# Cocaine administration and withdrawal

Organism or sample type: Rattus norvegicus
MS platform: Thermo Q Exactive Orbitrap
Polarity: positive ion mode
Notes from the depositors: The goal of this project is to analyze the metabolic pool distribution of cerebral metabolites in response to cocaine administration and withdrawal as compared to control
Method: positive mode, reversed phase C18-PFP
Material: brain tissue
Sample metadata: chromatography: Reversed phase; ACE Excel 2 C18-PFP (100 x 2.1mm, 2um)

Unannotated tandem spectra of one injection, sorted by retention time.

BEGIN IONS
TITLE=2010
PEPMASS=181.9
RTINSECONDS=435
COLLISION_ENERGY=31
163.9 74
163.2 17
162.1 3
136.1 7
135.1 42
134.1 100
133.1 49
END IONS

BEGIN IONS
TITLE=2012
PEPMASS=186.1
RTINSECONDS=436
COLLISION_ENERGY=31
170.0 100
169.1 56
168.3 27
167.1 61
157.1 15
143.1 14
139.1 20
120.1 10
110.2 29
104.2 10
END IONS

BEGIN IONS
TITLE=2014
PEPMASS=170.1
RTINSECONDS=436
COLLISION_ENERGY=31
153.0 10
152.0 48
151.1 100
142.1 28
141.1 95
125.1 6
124.1 14
123.1 23
109.2 11
107.1 6
END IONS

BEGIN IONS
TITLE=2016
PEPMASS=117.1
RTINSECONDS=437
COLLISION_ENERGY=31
99.2 14
98.5 4
89.1 4
75.2 4
71.1 3
70.1 33
59.1 100
END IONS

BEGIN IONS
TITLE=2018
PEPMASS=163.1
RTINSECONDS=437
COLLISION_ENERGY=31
146.0 86
145.2 28
136.0 10
135.1 8
132.1 5
119.1 8
117.1 7
107.1 100
101.1 8
89.1 31
END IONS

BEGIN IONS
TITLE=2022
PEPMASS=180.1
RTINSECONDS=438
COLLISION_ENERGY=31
163.1 100
162.0 55
161.0 21
152.1 7
151.0 52
135.1 23
134.1 74
133.1 63
132.2 5
105.1 8
END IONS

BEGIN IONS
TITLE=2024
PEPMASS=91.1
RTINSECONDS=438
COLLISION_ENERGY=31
73.2 100
72.6 14
END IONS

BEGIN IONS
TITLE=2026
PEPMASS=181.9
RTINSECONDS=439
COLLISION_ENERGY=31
164.0 78
163.3 23
136.2 6
135.1 42
134.1 100
133.2 54
END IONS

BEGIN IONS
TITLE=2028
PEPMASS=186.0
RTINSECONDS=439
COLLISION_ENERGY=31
170.0 100
169.1 53
168.2 23
167.1 64
157.1 16
142.9 20
139.1 18
123.1 11
120.0 13
110.1 31
END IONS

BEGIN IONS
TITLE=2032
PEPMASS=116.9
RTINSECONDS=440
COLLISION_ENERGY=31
99.1 23
98.1 9
89.1 5
88.1 5
85.1 5
75.2 9
74.2 5
71.2 6
70.1 100
59.1 90
END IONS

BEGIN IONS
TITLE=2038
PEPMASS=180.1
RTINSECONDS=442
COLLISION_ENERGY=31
163.1 100
162.0 45
161.2 19
152.1 8
150.9 38
135.2 18
134.1 76
133.1 70
132.1 6
123.1 4
END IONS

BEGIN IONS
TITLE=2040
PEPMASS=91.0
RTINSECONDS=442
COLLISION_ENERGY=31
73.2 100
72.2 13
62.3 4
END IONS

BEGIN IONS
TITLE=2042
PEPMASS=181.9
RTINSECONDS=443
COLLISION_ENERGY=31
163.9 56
163.3 20
162.0 5
153.2 4
136.1 5
135.2 41
134.1 100
133.1 44
END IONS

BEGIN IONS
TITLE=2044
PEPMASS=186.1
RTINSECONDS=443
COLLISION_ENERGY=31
170.0 100
169.1 60
168.2 23
167.1 50
157.1 11
142.9 20
139.0 15
120.1 13
110.0 26
95.0 11
END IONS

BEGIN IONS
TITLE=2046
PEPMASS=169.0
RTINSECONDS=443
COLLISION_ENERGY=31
152.1 7
151.1 100
150.4 20
141.2 67
140.3 7
123.1 18
109.2 8
107.2 8
95.1 3
END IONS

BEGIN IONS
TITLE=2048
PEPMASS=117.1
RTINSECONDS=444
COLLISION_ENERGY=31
99.2 15
89.2 3
85.1 4
75.2 4
71.2 4
70.1 38
59.1 100
END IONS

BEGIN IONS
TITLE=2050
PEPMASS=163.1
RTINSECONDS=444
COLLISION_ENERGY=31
146.1 28
145.1 18
144.0 7
134.0 10
132.0 16
119.0 7
117.0 8
107.1 100
101.2 6
89.2 28
END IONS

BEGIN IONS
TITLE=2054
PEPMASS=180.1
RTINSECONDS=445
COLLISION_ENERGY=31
163.1 100
162.0 41
161.1 19
152.0 9
150.9 42
147.0 9
135.1 17
134.0 66
133.1 58
132.4 10
END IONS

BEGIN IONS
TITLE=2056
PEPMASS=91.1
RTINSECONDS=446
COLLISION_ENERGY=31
73.2 100
72.1 6
END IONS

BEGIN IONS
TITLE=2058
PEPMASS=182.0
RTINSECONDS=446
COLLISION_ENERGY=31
165.0 3
164.0 35
163.2 15
162.0 3
149.0 5
136.2 7
135.1 42
134.1 100
133.1 48
105.2 6
END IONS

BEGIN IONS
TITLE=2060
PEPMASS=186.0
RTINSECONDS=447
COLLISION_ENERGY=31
170.0 100
169.2 56
168.2 24
167.1 60
157.1 13
142.9 20
139.1 21
120.0 12
110.1 28
95.0 13
END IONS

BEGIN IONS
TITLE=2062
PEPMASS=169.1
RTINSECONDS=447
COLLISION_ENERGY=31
152.1 8
151.1 100
150.3 19
141.1 73
140.2 5
123.1 20
109.2 6
107.1 8
END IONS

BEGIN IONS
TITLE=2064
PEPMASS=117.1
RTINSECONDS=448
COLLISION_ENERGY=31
99.1 20
98.0 5
89.2 4
88.1 3
85.1 6
75.2 6
72.2 3
71.2 4
70.1 58
59.1 100
END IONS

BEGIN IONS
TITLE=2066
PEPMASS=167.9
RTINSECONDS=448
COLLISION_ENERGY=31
151.0 24
150.0 100
149.1 58
140.2 21
139.0 36
125.1 13
123.1 19
122.1 10
121.2 29
107.2 13
END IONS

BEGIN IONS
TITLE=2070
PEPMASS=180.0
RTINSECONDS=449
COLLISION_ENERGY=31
163.1 100
162.0 52
161.0 22
152.0 9
150.9 48
147.1 10
135.1 18
134.1 53
133.1 71
132.2 9
END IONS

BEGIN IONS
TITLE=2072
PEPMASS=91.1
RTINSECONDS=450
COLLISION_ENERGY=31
73.1 100
END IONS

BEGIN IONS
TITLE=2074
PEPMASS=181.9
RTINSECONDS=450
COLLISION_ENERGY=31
165.2 3
164.0 28
163.1 13
162.1 4
149.0 8
136.1 7
135.1 39
134.2 100
133.2 46
END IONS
